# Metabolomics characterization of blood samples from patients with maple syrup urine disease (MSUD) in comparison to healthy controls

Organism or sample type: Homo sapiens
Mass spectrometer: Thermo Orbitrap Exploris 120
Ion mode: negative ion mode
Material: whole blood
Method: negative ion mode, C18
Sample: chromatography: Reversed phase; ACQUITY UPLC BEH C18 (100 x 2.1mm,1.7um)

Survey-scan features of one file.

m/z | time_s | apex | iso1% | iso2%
89.0071 | 177 | 4.9e5 | - | -
315.1673 | 177 | 4.6e5 | 18 | -
488.6972 | 177 | 3.6e5 | 49 | -
94.9240 | 177 | 8.7e5 | - | -
122.8931 | 177 | 6.4e5 | - | -
302.1355 | 178 | 3.4e5 | - | -
80.9738 | 178 | 1.3e6 | - | -
686.1409 | 178 | 1.9e6 | 28 | 8
359.1570 | 178 | 6.8e5 | - | -
149.0269 | 179 | 1.0e6 | 7 | -
102.9558 | 179 | 1.3e6 | - | -
80.9738 | 179 | 1.2e6 | - | -
117.0547 | 180 | 6.1e5 | - | -
128.0343 | 180 | 1.2e6 | - | -
229.1554 | 180 | 5.1e5 | - | -
221.8421 | 180 | 3.1e5 | - | -
80.9738 | 180 | 1.4e6 | - | -
96.9685 | 181 | 2.1e6 | - | -
358.1982 | 181 | 4.3e5 | - | -
92.9269 | 181 | 1.4e6 | - | -
102.9558 | 181 | 1.4e6 | - | -
218.9340 | 182 | 3.0e5 | - | -
382.5499 | 182 | 1.6e6 | - | -
244.1301 | 182 | 1.1e6 | 14 | -
178.9771 | 183 | 9.8e5 | - | -
187.8729 | 183 | 6.4e5 | - | -
179.8411 | 183 | 4.4e5 | - | -
225.8969 | 183 | 3.9e5 | - | -
102.9557 | 183 | 1.3e6 | - | -
332.1461 | 183 | 3.5e5 | - | -
159.9783 | 184 | 1.2e6 | - | -
130.9827 | 184 | 1.0e6 | - | -
383.0515 | 184 | 4.8e5 | - | -
215.8680 | 184 | 1.6e6 | - | -
160.9753 | 184 | 1.6e6 | - | -
177.8440 | 184 | 5.0e5 | - | -
152.9435 | 184 | 3.3e5 | - | -
458.1788 | 185 | 3.0e5 | - | -
80.9738 | 185 | 1.4e6 | - | -
209.8333 | 185 | 1.3e6 | - | -
